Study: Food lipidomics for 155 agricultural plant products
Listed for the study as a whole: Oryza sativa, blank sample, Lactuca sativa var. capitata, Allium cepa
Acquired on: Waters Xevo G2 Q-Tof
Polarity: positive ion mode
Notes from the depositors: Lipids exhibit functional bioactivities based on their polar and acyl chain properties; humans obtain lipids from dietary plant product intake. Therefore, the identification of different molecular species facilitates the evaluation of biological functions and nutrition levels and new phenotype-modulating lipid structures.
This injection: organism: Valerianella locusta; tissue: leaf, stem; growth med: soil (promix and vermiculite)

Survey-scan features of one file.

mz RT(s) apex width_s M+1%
171.150 72 2.9e2 8 -
182.987 72 2.8e2 2 -
147.932 72 7.0e2 9 -
315.194 72 4.8e2 1 -
546.335 72 3.5e2 3 -
600.420 73 4.0e2 2 -
188.961 73 6.0e2 5 -
316.320 73 4.6e2 7 -
329.136 73 1.0e3 4 -
694.401 73 8.0e2 6 49
699.355 73 5.5e2 4 -
200.199 73 4.0e2 4 -
163.040 73 3.8e2 4 -
391.272 73 3.6e2 5 -
169.086 74 2.9e2 4 -
299.219 75 9.8e2 5 -
267.170 75 5.5e2 5 -
532.348 75 3.4e2 3 -
301.143 75 4.3e2 2 -
167.033 76 6.8e2 7 -
181.126 76 2.8e2 6 -
206.090 76 6.7e2 6 -
144.983 76 5.8e2 8 -
1009.805 76 4.9e2 4 -
210.085 76 3.0e2 5 -
265.146 77 9.6e2 7 -
1009.544 77 1.1e3 6 -
167.036 78 1.1e3 4 -
265.141 78 1.0e3 5 -
317.290 78 5.3e2 6 -
353.269 78 3.6e2 7 -
163.037 78 3.2e2 8 -
476.268 78 2.8e2 6 -
1009.791 79 8.7e2 4 -
146.980 79 4.1e2 6 -
155.975 79 3.7e2 4 -
103.955 79 3.3e2 4 -
1009.053 79 1.3e3 8 -
519.335 79 8.9e2 3 -
1010.037 79 4.5e2 7 -
151.027 79 3.7e2 6 -
188.962 80 7.5e2 4 -
316.327 80 3.3e2 4 -
1008.798 81 7.8e2 5 -
316.315 81 5.5e2 4 -
313.233 81 8.2e2 3 -
275.200 81 6.0e2 3 -
118.087 81 5.8e2 4 -
618.416 81 3.6e2 2 -
1009.561 82 6.4e2 2 -
499.117 82 5.1e2 2 -
599.374 82 4.9e2 2 -
147.931 82 7.7e2 13 -
618.426 82 5.2e2 3 -
601.423 83 8.7e2 3 -
316.321 83 8.4e2 3 -
519.333 83 3.4e2 3 -
271.224 83 3.1e2 3 -
188.954 83 4.1e2 2 -
155.974 83 3.1e2 5 -
129.104 84 4.5e2 1 -
146.977 84 2.7e2 2 -
584.420 84 3.7e2 2 -
316.316 85 2.8e2 1 -
599.413 85 7.7e2 4 -
279.234 85 6.9e2 1 -
275.200 85 4.8e2 1 -
247.224 85 3.8e2 3 -
118.084 85 3.8e2 2 -
171.144 85 3.6e2 2 -
197.000 85 3.2e2 2 -
600.408 85 3.0e2 2 -
355.100 85 2.8e2 6 -
644.237 86 8.3e2 2 -
293.210 86 8.2e2 5 -
144.981 86 5.0e2 2 -
642.230 86 4.9e2 4 -
643.237 86 1.0e3 2 -
476.273 86 2.9e2 2 -
518.328 86 8.4e2 2 -
261.229 86 3.9e2 2 -
181.123 86 3.6e2 4 -
207.161 86 3.1e2 4 -
1005.293 87 1.4e3 4 -
602.430 87 3.6e2 2 -
149.028 87 5.5e2 3 -
171.151 87 3.4e2 1 -
243.213 87 3.1e2 3 -
313.238 87 1.4e3 4 -
1005.790 87 6.3e2 5 -
311.257 87 4.0e2 2 -
515.331 87 3.3e2 3 -
1005.548 88 1.1e3 4 -
1005.310 88 1.0e3 3 -
844.510 88 3.1e2 2 -
759.420 88 2.7e2 2 -
643.248 88 7.2e2 1 -
1006.048 88 5.7e2 3 -
498.314 88 5.7e2 2 -
316.283 88 2.8e2 3 -
539.312 88 2.6e2 2 -
1005.806 88 1.3e3 3 -
149.932 88 8.0e2 15 -
759.444 88 7.1e2 1 -
170.134 88 5.2e2 3 -
262.227 88 3.4e2 2 -
547.365 88 2.9e2 4 -
1008.555 88 2.9e2 2 -
553.275 89 7.9e2 5 38
293.204 89 4.9e2 2 -
1006.295 89 3.2e2 2 -
318.299 89 1.6e3 5 22
1005.045 89 9.2e2 4 -
498.307 89 1.1e3 2 -
573.376 89 8.3e2 1 -
262.215 89 4.8e2 2 -
752.452 89 3.5e2 3 -
829.530 89 2.7e2 2 -
560.385 89 2.6e2 3 -
546.360 89 6.8e2 2 -
277.222 89 4.9e2 2 -
221.155 89 4.9e2 4 -
1051.607 89 3.8e2 4 -
163.041 89 3.3e2 8 -
336.248 89 2.9e2 2 -
335.258 90 1.3e3 4 -
515.321 90 9.4e2 4 -
633.402 90 3.9e2 1 -
295.213 90 3.9e2 3 -
752.478 90 3.4e2 2 -
261.223 90 1.4e3 4 -
600.411 90 4.0e2 4 -
714.510 90 3.9e2 2 -
498.315 90 1.0e3 2 24
828.503 90 5.3e2 3 -
546.372 90 5.0e2 2 -
584.402 90 3.9e2 2 -
1004.789 90 6.1e2 5 -
313.233 90 5.7e2 2 -
188.963 90 5.1e2 2 -
618.400 90 3.5e2 1 -
199.167 91 3.4e2 3 -
539.317 91 2.9e2 3 -
602.441 91 2.8e2 3 -
144.983 91 5.5e2 6 -
643.249 91 4.3e2 2 -
619.438 91 4.2e2 5 -
601.424 91 1.0e3 3 -
190.958 91 8.2e2 3 -
261.219 91 1.0e3 1 -
617.417 92 5.5e2 5 -
170.128 92 6.4e2 3 -
279.174 92 2.8e2 2 -
553.281 92 3.5e2 2 -
293.200 92 3.4e2 1 -
599.427 92 3.0e2 2 -
998.299 93 7.6e2 2 -
690.510 93 2.9e2 2 31
118.088 93 5.4e2 2 -
828.520 93 3.4e2 3 -
181.128 93 3.0e2 5 -
261.217 94 6.6e2 2 -
144.986 94 3.9e2 5 -
147.933 94 1.0e3 4 -
533.351 94 5.5e2 3 -
219.177 94 4.2e2 1 -
998.040 94 1.2e3 2 152
499.130 94 3.7e2 2 -
342.298 94 3.2e2 2 -
962.036 95 4.6e2 2 -
964.070 95 4.6e2 2 -
1330.393 95 4.5e2 2 70
354.270 95 4.4e2 2 -
311.180 95 2.8e2 2 -
961.786 95 9.0e2 2 -
961.538 95 8.6e2 5 -
998.793 95 7.8e2 5 -
997.807 95 5.6e2 4 -
1282.059 95 4.0e2 3 -
998.292 95 1.6e3 3 16
602.426 95 8.6e2 3 -
619.433 95 4.6e2 4 -
169.090 95 4.3e2 3 -
798.638 95 2.8e2 2 -
584.419 95 1.6e3 2 -
616.410 95 2.9e2 2 -
403.236 96 1.1e3 1 -
618.421 96 7.5e2 4 -
522.330 96 2.8e2 3 -
964.085 96 4.0e2 2 -
354.276 96 4.3e2 2 -
146.984 96 2.7e2 4 -
690.504 96 2.6e2 3 -
118.086 96 6.9e2 3 -
961.026 96 4.5e2 3 -
170.136 96 3.3e2 2 -
144.984 97 8.2e2 3 -
961.288 97 6.3e2 2 -
999.035 97 3.9e2 2 -
311.173 97 3.9e2 4 -
